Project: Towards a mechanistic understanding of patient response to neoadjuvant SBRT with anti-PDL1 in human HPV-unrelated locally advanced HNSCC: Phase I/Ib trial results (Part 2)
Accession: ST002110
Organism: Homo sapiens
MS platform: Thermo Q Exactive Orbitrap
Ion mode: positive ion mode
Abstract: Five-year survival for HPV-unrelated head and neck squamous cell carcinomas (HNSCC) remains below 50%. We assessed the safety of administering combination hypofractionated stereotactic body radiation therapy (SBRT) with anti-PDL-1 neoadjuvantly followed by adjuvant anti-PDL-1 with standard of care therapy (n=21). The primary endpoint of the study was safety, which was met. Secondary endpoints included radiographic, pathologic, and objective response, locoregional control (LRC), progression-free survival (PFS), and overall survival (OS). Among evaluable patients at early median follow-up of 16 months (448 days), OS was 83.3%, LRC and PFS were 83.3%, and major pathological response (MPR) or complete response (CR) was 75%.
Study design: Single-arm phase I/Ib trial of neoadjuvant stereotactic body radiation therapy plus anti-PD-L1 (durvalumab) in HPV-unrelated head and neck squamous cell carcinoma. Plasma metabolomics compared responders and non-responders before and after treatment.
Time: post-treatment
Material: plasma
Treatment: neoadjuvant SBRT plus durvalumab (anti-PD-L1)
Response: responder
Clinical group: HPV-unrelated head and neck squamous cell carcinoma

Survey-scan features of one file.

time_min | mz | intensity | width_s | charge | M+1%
1.78 | 463.125 | 4.9e5 | 1 | - | -
1.79 | 139.075 | 3.5e6 | 2 | 1 | 8
1.79 | 302.053 | 1.2e6 | 2 | - | -
1.79 | 135.084 | 1.0e6 | 3 | - | -
1.79 | 404.191 | 5.8e5 | 2 | - | -
1.79 | 286.201 | 1.8e6 | 2 | 1 | 14
1.79 | 218.211 | 1.3e6 | 1 | - | -
1.79 | 314.141 | 5.3e5 | 2 | - | -
1.80 | 225.088 | 6.5e5 | 2 | - | -
1.80 | 281.195 | 4.6e5 | 1 | - | -
1.81 | 185.983 | 1.2e6 | 3 | - | -
1.81 | 182.985 | 6.9e5 | 3 | - | -
1.81 | 342.248 | 5.0e5 | 1 | - | -
1.81 | 386.274 | 4.7e5 | 1 | - | -
1.81 | 114.091 | 4.6e7 | 2 | 1 | 6
1.81 | 111.519 | 5.2e6 | 4 | - | -
1.81 | 167.085 | 2.3e6 | 2 | 1 | 12
1.81 | 131.533 | 1.5e6 | 3 | - | -
1.81 | 310.201 | 1.3e6 | 2 | 1 | 17
1.81 | 184.985 | 9.3e5 | 3 | - | -
1.82 | 155.118 | 7.1e5 | 2 | - | -
1.82 | 139.988 | 2.9e6 | 3 | 1 | 4
1.82 | 156.991 | 2.3e6 | 4 | 1 | 4
1.82 | 157.988 | 2.1e6 | 4 | - | -
1.82 | 199.015 | 1.0e6 | 4 | 1 | 7
1.82 | 256.169 | 9.7e5 | 2 | 1 | 15
1.82 | 181.014 | 8.3e5 | 3 | - | -
1.82 | 288.216 | 7.2e5 | 2 | - | -
1.82 | 160.042 | 5.0e5 | 2 | - | -
1.83 | 245.138 | 6.1e6 | 2 | 1 | 12
1.83 | 308.206 | 3.1e6 | 2 | 1 | 15
1.83 | 177.127 | 1.6e6 | 1 | 1 | 12
1.83 | 388.196 | 9.4e5 | 3 | 1 | 22
1.83 | 398.326 | 5.6e5 | 1 | - | -
1.83 | 186.221 | 5.4e5 | 1 | - | -
1.83 | 371.170 | 5.1e5 | 1 | - | -
1.83 | 659.834 | 4.9e5 | 3 | 1 | 14
1.83 | 273.169 | 4.8e5 | 2 | - | -
1.83 | 111.020 | 7.5e6 | 4 | - | -
1.83 | 285.130 | 4.3e6 | 2 | 1 | 13
1.83 | 112.018 | 2.9e6 | 4 | - | -
1.83 | 263.148 | 2.5e6 | 2 | 1 | 12
1.83 | 110.020 | 2.3e6 | 3 | - | -
1.83 | 280.175 | 6.8e5 | 2 | - | -
1.83 | 109.522 | 5.2e5 | 3 | - | -
1.84 | 128.107 | 5.7e6 | 2 | 1 | 7
1.84 | 84.057 | 5.6e5 | 4 | - | -
1.84 | 213.196 | 1.3e6 | 2 | 1 | 11
1.84 | 177.091 | 9.7e5 | 2 | 1 | 13
1.84 | 246.242 | 8.6e5 | 1 | 1 | 18
1.85 | 314.232 | 1.4e6 | 2 | 1 | 17
1.85 | 330.084 | 1.1e6 | 3 | - | -
1.85 | 585.270 | 8.3e5 | 2 | 1 | 41
1.85 | 509.232 | 5.9e5 | 2 | 1 | 28
1.85 | 215.127 | 1.9e8 | 2 | 1 | 12
1.85 | 233.138 | 1.3e8 | 2 | 1 | 12
1.85 | 255.120 | 7.0e7 | 2 | 1 | 12
1.85 | 250.164 | 2.4e7 | 1 | 1 | 12
1.85 | 129.054 | 1.7e7 | 2 | 1 | 6
1.85 | 147.065 | 1.2e7 | 2 | 1 | 5
1.85 | 101.060 | 1.1e7 | 2 | 1 | 6
1.85 | 197.117 | 1.0e7 | 2 | 1 | 11
1.85 | 111.044 | 7.7e6 | 2 | 1 | 6
1.85 | 487.250 | 4.8e6 | 2 | 1 | 27
1.85 | 83.049 | 2.8e6 | 2 | 1 | 5
1.85 | 521.188 | 2.6e6 | 2 | - | -
1.85 | 256.154 | 2.1e6 | 2 | 1 | 12
1.85 | 278.196 | 2.0e6 | 2 | 1 | 16
1.85 | 522.187 | 1.8e6 | 2 | - | -
1.85 | 179.106 | 1.5e6 | 2 | 1 | 11
1.85 | 105.091 | 1.4e6 | 2 | - | -
1.85 | 519.188 | 1.1e6 | 2 | 1 | 30
1.85 | 523.184 | 1.0e6 | 2 | 1 | 27
1.85 | 239.146 | 1.0e6 | 2 | 1 | 16
1.85 | 465.269 | 8.4e5 | 1 | 1 | 24
1.85 | 271.094 | 8.3e5 | 2 | - | -
1.85 | 69.070 | 7.9e5 | 2 | - | -
1.85 | 151.112 | 4.9e5 | 2 | - | -
1.85 | 142.086 | 4.7e5 | 2 | - | -
1.86 | 310.216 | 2.7e6 | 2 | 1 | 24
1.86 | 328.060 | 4.8e5 | 2 | - | -
1.86 | 355.136 | 8.3e6 | 2 | 1 | 17
1.86 | 331.081 | 9.0e5 | 2 | - | -
1.86 | 185.059 | 6.8e5 | 1 | - | -
1.86 | 205.107 | 6.5e5 | 2 | - | -
1.86 | 186.558 | 5.3e5 | 1 | 2 | 18
1.87 | 350.180 | 2.0e7 | 2 | 1 | 16
1.87 | 187.096 | 1.8e7 | 2 | 1 | 9
1.87 | 333.154 | 5.7e6 | 2 | 1 | 16
1.87 | 84.064 | 5.5e6 | 10 | - | -
1.87 | 378.212 | 1.2e6 | 2 | 1 | 17
1.87 | 153.091 | 1.1e6 | 2 | 1 | 9
1.87 | 351.101 | 4.8e5 | 2 | - | -
1.88 | 367.095 | 1.5e6 | 2 | 1 | 18
1.88 | 316.248 | 8.1e5 | 1 | - | -
1.88 | 84.057 | 7.4e5 | 4 | - | -
1.88 | 209.117 | 4.6e5 | 2 | 1 | 12
1.88 | 160.043 | 4.6e5 | 2 | - | -
1.88 | 253.119 | 1.5e7 | 2 | 1 | 10
1.88 | 167.047 | 3.2e6 | 2 | 1 | 5
1.88 | 298.177 | 1.9e6 | 2 | 1 | 11
1.88 | 275.101 | 1.2e6 | 2 | 1 | 13
1.88 | 98.984 | 6.7e5 | 2 | - | -
1.88 | 140.011 | 6.3e5 | 2 | - | -
1.88 | 376.132 | 5.9e5 | 2 | 1 | 19
1.88 | 296.146 | 4.6e5 | 3 | 2 | 37
1.89 | 83.060 | 1.2e8 | 10 | - | -
1.89 | 496.339 | 7.1e7 | 4 | 1 | 27
1.89 | 111.020 | 5.8e6 | 3 | - | -
1.89 | 518.321 | 1.9e6 | 3 | 1 | 29
1.89 | 97.076 | 1.0e6 | 7 | - | -
1.89 | 229.143 | 9.1e5 | 1 | - | -
1.89 | 297.645 | 7.8e5 | 3 | 2 | 39
1.89 | 114.073 | 7.1e5 | 7 | - | -
1.89 | 185.983 | 6.4e5 | 4 | - | -
1.89 | 297.146 | 6.0e5 | 3 | - | -
1.89 | 141.983 | 5.7e5 | 4 | - | -
1.89 | 524.370 | 5.6e5 | 7 | 1 | 36
1.89 | 184.985 | 5.5e5 | 4 | - | -
1.89 | 184.073 | 4.9e5 | 6 | - | -
1.89 | 109.521 | 4.9e5 | 4 | - | -
1.89 | 784.581 | 4.5e5 | 11 | - | -
1.90 | 273.169 | 1.1e6 | 2 | 1 | 16
1.90 | 163.133 | 8.6e5 | 2 | 1 | 8
1.90 | 317.659 | 4.6e5 | 3 | 2 | 40
1.90 | 408.222 | 9.4e6 | 2 | 1 | 21
1.90 | 373.185 | 5.3e6 | 2 | 1 | 19
1.90 | 274.273 | 4.7e6 | 1 | 1 | 18
1.90 | 413.177 | 4.4e6 | 2 | 1 | 20
1.90 | 436.253 | 2.0e6 | 2 | 1 | 21
1.90 | 241.227 | 2.0e6 | 2 | 1 | 16
1.90 | 391.195 | 1.0e6 | 2 | - | -
1.91 | 759.572 | 7.8e5 | 11 | - | -
1.91 | 145.979 | 7.2e5 | 7 | - | -
1.91 | 363.219 | 5.3e5 | 2 | 1 | 18
1.91 | 191.106 | 6.9e5 | 2 | 1 | 14
1.91 | 878.499 | 4.7e5 | 2 | 1 | 42
1.92 | 215.127 | 1.9e7 | 2 | 1 | 11
1.92 | 406.243 | 1.6e6 | 2 | 1 | 21
1.92 | 703.574 | 1.3e6 | 10 | - | -
1.92 | 743.345 | 5.7e5 | 1 | 1 | 33
1.92 | 361.185 | 3.5e7 | 2 | 1 | 19
1.92 | 378.211 | 3.5e7 | 2 | 1 | 19
1.92 | 383.167 | 1.2e7 | 2 | 1 | 18
1.92 | 343.175 | 6.5e6 | 2 | 1 | 18
1.92 | 786.600 | 8.7e5 | 11 | - | -
1.92 | 84.057 | 7.4e5 | 2 | - | -
1.93 | 372.201 | 5.9e5 | 2 | 1 | 23
1.94 | 144.982 | 1.2e8 | 7 | 1 | 4
1.94 | 522.354 | 9.8e6 | 3 | 1 | 28
1.94 | 103.955 | 4.6e6 | 6 | 1 | 2
1.94 | 782.568 | 1.7e6 | 10 | 1 | 51
1.94 | 758.568 | 1.7e6 | 13 | - | -
1.94 | 122.096 | 1.1e6 | 2 | 1 | 7
1.94 | 760.583 | 1.0e6 | 11 | - | -
1.94 | 230.247 | 9.0e5 | 2 | - | -
1.94 | 704.577 | 5.8e5 | 10 | 1 | 28
1.95 | 169.086 | 1.7e6 | 2 | 1 | 8
1.95 | 239.117 | 5.7e5 | 2 | 1 | 14
1.95 | 269.258 | 5.6e5 | 2 | 1 | 14
1.96 | 401.216 | 6.0e6 | 2 | 1 | 21
1.96 | 441.209 | 3.5e6 | 2 | 1 | 21
1.96 | 436.253 | 9.4e6 | 2 | 1 | 20
1.96 | 419.227 | 3.5e6 | 1 | 1 | 22
1.96 | 464.285 | 1.2e6 | 2 | 1 | 22
2.00 | 564.300 | 1.4e6 | 1 | 1 | 32
2.00 | 547.274 | 6.4e5 | 1 | 1 | 31
2.00 | 569.256 | 5.4e5 | 1 | 1 | 29
2.01 | 313.237 | 5.9e5 | 2 | 1 | 20
2.01 | 464.285 | 7.7e5 | 2 | 1 | 21
2.01 | 447.258 | 7.3e5 | 2 | 1 | 26
2.04 | 592.332 | 6.1e5 | 2 | 1 | 30
2.14 | 197.165 | 8.1e5 | 2 | 1 | 12
2.25 | 451.229 | 1.2e6 | 2 | 1 | 22
2.25 | 446.274 | 9.0e5 | 2 | 1 | 23
2.30 | 105.042 | 4.9e5 | 3 | - | -
2.50 | 338.341 | 1.6e6 | 2 | 1 | 23
3.28 | 101.071 | 8.0e5 | 55 | - | -
3.73 | 144.982 | 7.3e6 | 5 | 1 | 4
3.73 | 105.042 | 1.3e6 | 6 | 1 | 4
3.79 | 94.045 | 3.5e6 | 2 | - | -
3.79 | 496.339 | 1.8e6 | 3 | 1 | 25
3.79 | 758.569 | 1.8e6 | 3 | 1 | 48
3.79 | 167.013 | 1.5e6 | 2 | - | -
3.79 | 760.584 | 1.2e6 | 3 | 1 | 51
3.79 | 524.370 | 1.1e6 | 4 | - | -
3.79 | 703.574 | 9.3e5 | 3 | 1 | 57
3.79 | 520.339 | 8.6e5 | 3 | 1 | 28
3.79 | 123.040 | 8.5e5 | 2 | - | -
3.79 | 786.600 | 7.6e5 | 3 | 1 | 48
3.79 | 114.519 | 5.6e5 | 3 | - | -
3.79 | 151.035 | 4.9e5 | 3 | 1 | 9
3.79 | 133.033 | 4.9e5 | 4 | - | -
3.80 | 111.020 | 6.5e7 | 14 | - | -
3.80 | 112.018 | 2.6e7 | 14 | 1 | 0
3.80 | 131.533 | 1.5e7 | 5 | - | -
3.80 | 102.034 | 8.1e6 | 2 | - | -
3.80 | 109.522 | 7.7e6 | 5 | - | -
3.80 | 205.017 | 7.3e6 | 4 | 1 | 5
3.80 | 184.985 | 6.1e6 | 14 | 1 | 4
3.80 | 223.988 | 5.8e6 | 5 | 1 | 2
3.80 | 132.531 | 5.7e6 | 5 | - | -
3.80 | 111.521 | 4.7e6 | 13 | - | -
3.80 | 90.507 | 4.1e6 | 9 | - | -
3.80 | 115.015 | 3.7e6 | 3 | - | -
3.80 | 102.509 | 3.5e6 | 3 | - | -
3.80 | 163.990 | 3.4e6 | 4 | 1 | 4
3.80 | 113.017 | 3.4e6 | 9 | - | -
3.80 | 190.979 | 2.8e6 | 5 | 1 | 6
3.80 | 130.522 | 2.6e6 | 5 | - | -
3.80 | 116.015 | 2.3e6 | 3 | - | -
3.80 | 209.013 | 2.0e6 | 5 | - | -
3.80 | 171.985 | 1.9e6 | 3 | - | -
3.80 | 112.519 | 1.9e6 | 9 | - | -
3.80 | 139.018 | 1.9e6 | 5 | - | -
3.80 | 103.507 | 1.9e6 | 3 | - | -
3.80 | 226.012 | 1.8e6 | 6 | 1 | 6
3.80 | 180.950 | 1.5e6 | 5 | - | -
3.80 | 213.011 | 1.5e6 | 3 | 1 | 10
3.80 | 132.035 | 1.5e6 | 6 | - | -
3.80 | 104.507 | 1.2e6 | 4 | - | -
3.80 | 94.502 | 1.2e6 | 3 | - | -
3.80 | 194.975 | 1.2e6 | 5 | - | -
3.80 | 173.982 | 1.2e6 | 3 | 1 | 11
3.80 | 122.547 | 1.1e6 | 3 | - | -
3.80 | 140.951 | 9.3e5 | 17 | - | -
3.80 | 89.008 | 8.5e5 | 5 | - | -
3.80 | 90.526 | 8.3e5 | 3 | - | -
3.80 | 81.520 | 8.0e5 | 3 | - | -
3.80 | 522.355 | 7.8e5 | 3 | 1 | 28
3.80 | 95.502 | 7.8e5 | 3 | - | -
3.80 | 133.530 | 7.8e5 | 4 | - | -
3.80 | 102.535 | 7.3e5 | 2 | - | -
3.80 | 112.518 | 6.8e5 | 11 | - | -
3.80 | 221.977 | 6.8e5 | 5 | - | -
3.80 | 136.062 | 6.8e5 | 4 | - | -
3.80 | 217.007 | 5.9e5 | 3 | - | -
3.80 | 296.146 | 5.8e5 | 3 | 2 | 30
3.80 | 101.071 | 5.1e5 | 9 | - | -
3.80 | 224.987 | 4.8e5 | 6 | - | -
3.80 | 782.569 | 4.7e5 | 5 | - | -
3.80 | 93.504 | 2.2e6 | 3 | - | -
3.80 | 91.505 | 1.5e6 | 4 | - | -
3.80 | 119.014 | 9.2e5 | 8 | - | -
3.81 | 108.023 | 1.3e6 | 5 | - | -
3.81 | 97.076 | 7.2e5 | 10 | - | -
3.82 | 83.060 | 1.0e8 | 16 | - | -
3.82 | 139.988 | 2.7e7 | 9 | 1 | 4
3.82 | 84.081 | 1.3e7 | 16 | - | -
3.82 | 181.014 | 9.0e6 | 9 | 1 | 6
3.82 | 208.015 | 3.9e6 | 7 | 1 | 5
3.82 | 195.993 | 2.5e6 | 19 | - | -
3.82 | 178.991 | 1.3e6 | 9 | - | -
3.82 | 143.981 | 1.2e6 | 9 | - | -
3.82 | 149.988 | 1.1e6 | 17 | - | -
3.82 | 182.947 | 1.1e6 | 5 | - | -
3.82 | 162.984 | 1.1e6 | 5 | - | -
3.82 | 346.009 | 1.1e6 | 7 | - | -
3.82 | 150.996 | 1.0e6 | 20 | - | -
3.82 | 165.983 | 9.1e5 | 17 | - | -
3.82 | 124.956 | 8.6e5 | 18 | - | -
3.82 | 68.993 | 8.5e5 | 5 | - | -
3.82 | 406.747 | 7.3e5 | 5 | 2 | 46
3.82 | 98.961 | 7.3e5 | 9 | - | -
3.82 | 223.974 | 6.1e5 | 5 | - | -
3.82 | 164.981 | 5.7e5 | 5 | - | -
3.82 | 140.996 | 5.4e5 | 18 | - | -
3.82 | 192.022 | 4.9e5 | 18 | - | -
3.82 | 399.763 | 4.8e5 | 5 | 2 | 48
3.82 | 182.022 | 4.6e5 | 7 | - | -
3.83 | 166.988 | 4.9e5 | 5 | - | -
3.85 | 198.017 | 1.4e6 | 18 | - | -
3.85 | 182.012 | 6.1e5 | 9 | - | -
3.86 | 174.957 | 2.3e6 | 8 | - | -
3.86 | 217.979 | 1.8e6 | 9 | - | -
3.86 | 227.010 | 9.1e5 | 11 | 1 | 9
3.86 | 172.975 | 6.3e5 | 8 | - | -
3.86 | 177.952 | 6.2e5 | 7 | - | -
3.86 | 219.976 | 5.3e5 | 8 | - | -
3.86 | 124.087 | 4.8e5 | 9 | - | -
3.86 | 111.519 | 4.3e7 | 11 | - | -
3.86 | 157.988 | 1.2e7 | 16 | 1 | 4
3.86 | 156.991 | 1.0e7 | 18 | 1 | 4
3.86 | 100.011 | 8.4e6 | 16 | - | -
3.86 | 140.986 | 8.2e6 | 9 | - | -
3.86 | 185.983 | 6.9e6 | 12 | 1 | 5
3.86 | 199.015 | 6.5e6 | 15 | 1 | 6
3.86 | 84.064 | 4.6e6 | 16 | - | -
3.86 | 216.981 | 4.3e6 | 7 | - | -
3.86 | 91.006 | 4.0e6 | 11 | - | -
3.86 | 112.020 | 3.6e6 | 7 | 1 | 2
3.86 | 215.983 | 2.2e6 | 8 | - | -
3.86 | 175.954 | 2.1e6 | 8 | - | -
3.86 | 218.978 | 1.4e6 | 7 | 1 | 5
3.86 | 91.505 | 1.2e6 | 6 | - | -
3.86 | 176.953 | 1.0e6 | 9 | - | -
3.86 | 200.012 | 7.7e5 | 10 | - | -
3.86 | 85.084 | 6.4e5 | 15 | - | -
3.86 | 178.949 | 4.6e5 | 7 | - | -
3.89 | 68.993 | 1.0e6 | 2 | - | -
3.90 | 141.993 | 8.7e5 | 16 | - | -
3.90 | 285.908 | 5.0e5 | 5 | - | -
3.90 | 116.962 | 7.5e5 | 11 | - | -
3.90 | 183.020 | 5.8e5 | 10 | - | -
3.91 | 115.964 | 1.2e6 | 8 | - | -
3.91 | 160.984 | 5.9e5 | 16 | - | -
3.91 | 282.910 | 3.6e6 | 5 | 1 | 14
3.91 | 77.999 | 1.3e6 | 3 | - | -
3.91 | 170.961 | 1.2e6 | 12 | - | -
3.91 | 199.975 | 8.0e5 | 5 | - | -
3.91 | 100.513 | 5.8e5 | 12 | - | -
3.91 | 117.028 | 5.7e5 | 4 | - | -
3.91 | 214.986 | 5.7e5 | 11 | - | -
3.92 | 68.993 | 1.4e6 | 2 | - | -
3.92 | 90.007 | 5.3e5 | 10 | - | -
3.94 | 88.509 | 1.4e6 | 4 | - | -
3.95 | 154.990 | 1.2e8 | 11 | 1 | 4
3.95 | 138.995 | 9.9e6 | 11 | - | -
3.95 | 152.995 | 7.9e6 | 11 | - | -
3.95 | 155.991 | 2.2e6 | 11 | - | -
3.95 | 97.969 | 1.3e6 | 5 | - | -
3.95 | 287.888 | 6.0e5 | 8 | - | -
3.95 | 137.000 | 5.6e5 | 10 | - | -
3.95 | 171.959 | 4.9e5 | 18 | - | -
3.95 | 72.937 | 4.7e5 | 7 | - | -
3.96 | 110.020 | 2.0e8 | 11 | - | -
3.96 | 182.985 | 5.0e7 | 11 | 1 | 4
3.96 | 98.512 | 4.8e7 | 11 | - | -
3.96 | 89.507 | 3.0e7 | 10 | - | -
3.96 | 172.956 | 2.1e7 | 12 | 1 | 3
3.96 | 196.017 | 1.7e7 | 11 | 1 | 5
3.96 | 110.521 | 1.6e7 | 10 | - | -
3.96 | 213.983 | 1.4e7 | 11 | - | -
3.96 | 109.022 | 1.2e7 | 11 | - | -
3.96 | 141.959 | 5.7e6 | 11 | - | -
3.96 | 224.011 | 5.1e6 | 10 | 1 | 7
3.96 | 215.979 | 3.7e6 | 10 | - | -
3.96 | 97.514 | 3.0e6 | 11 | - | -
3.96 | 99.014 | 2.9e6 | 11 | - | -
3.96 | 180.990 | 2.5e6 | 11 | 1 | 4
3.96 | 90.008 | 1.9e6 | 5 | - | -
3.96 | 180.022 | 1.6e6 | 11 | - | -
3.96 | 328.915 | 1.4e6 | 8 | 1 | 18
3.96 | 181.988 | 1.4e6 | 11 | - | -
3.96 | 111.968 | 1.1e6 | 10 | - | -
3.96 | 318.886 | 1.1e6 | 7 | 1 | 14
3.96 | 194.021 | 1.0e6 | 10 | 1 | 9
3.96 | 131.929 | 9.2e5 | 12 | - | -
3.96 | 200.995 | 7.6e5 | 10 | - | -
3.96 | 211.987 | 7.6e5 | 13 | 1 | 7
3.96 | 155.987 | 7.0e5 | 11 | - | -
3.96 | 117.028 | 6.7e5 | 5 | - | -
3.96 | 84.057 | 6.7e5 | 3 | - | -
3.96 | 99.010 | 4.7e5 | 10 | - | -
3.96 | 146.980 | 2.2e6 | 20 | - | -
3.96 | 110.519 | 2.0e6 | 9 | - | -
3.97 | 109.524 | 8.6e5 | 8 | - | -
3.97 | 144.982 | 5.2e6 | 19 | - | -
3.97 | 68.993 | 1.6e6 | 6 | - | -
3.97 | 77.999 | 1.3e6 | 6 | - | -
3.97 | 99.012 | 8.2e5 | 10 | - | -
3.97 | 308.857 | 5.0e5 | 7 | - | -
3.97 | 96.961 | 4.8e5 | 4 | - | -
3.99 | 116.524 | 1.0e6 | 18 | - | -
4.00 | 167.998 | 5.2e6 | 20 | 1 | 3
4.00 | 130.533 | 4.8e6 | 1 | - | -
4.00 | 91.504 | 8.6e5 | 1 | - | -
4.00 | 183.985 | 4.7e5 | 5 | - | -
4.01 | 113.963 | 2.2e7 | 11 | 1 | 2
4.01 | 137.987 | 6.1e6 | 17 | - | -
4.01 | 153.993 | 2.5e6 | 19 | - | -
4.01 | 98.014 | 1.3e6 | 13 | - | -
4.01 | 97.969 | 1.2e6 | 3 | - | -
4.01 | 179.014 | 8.1e5 | 19 | - | -
4.01 | 112.967 | 5.8e5 | 13 | - | -
4.01 | 168.998 | 4.7e5 | 20 | - | -
4.03 | 171.034 | 5.4e5 | 23 | - | -
4.03 | 96.961 | 4.6e5 | 3 | - | -
4.04 | 126.972 | 1.2e6 | 16 | - | -
4.05 | 117.959 | 4.8e5 | 21 | - | -
4.05 | 169.977 | 2.8e6 | 19 | - | -
4.05 | 77.999 | 8.3e5 | 4 | - | -
4.05 | 242.034 | 7.8e5 | 22 | 1 | 11
4.05 | 166.991 | 6.8e5 | 12 | - | -
4.06 | 128.951 | 4.3e6 | 18 | 1 | 2
4.06 | 242.982 | 8.5e5 | 28 | - | -
4.06 | 111.984 | 1.8e6 | 20 | - | -
4.06 | 91.505 | 6.3e5 | 2 | - | -
4.07 | 227.982 | 1.4e6 | 16 | - | -
4.07 | 201.008 | 1.0e6 | 21 | - | -
4.07 | 252.070 | 5.1e5 | 14 | - | -
4.12 | 186.956 | 1.9e6 | 17 | - | -
4.12 | 86.096 | 5.9e5 | 18 | - | -
4.12 | 199.988 | 5.2e6 | 17 | 1 | 4
4.12 | 158.961 | 4.1e6 | 19 | 1 | 3
4.12 | 162.998 | 1.8e6 | 21 | - | -
4.12 | 143.040 | 1.6e6 | 31 | - | -
4.12 | 190.993 | 1.6e6 | 18 | - | -
4.12 | 112.519 | 5.9e5 | 3 | - | -
4.16 | 90.507 | 8.4e5 | 1 | - | -
4.16 | 171.993 | 2.3e6 | 21 | - | -
4.21 | 91.006 | 4.7e5 | 12 | - | -
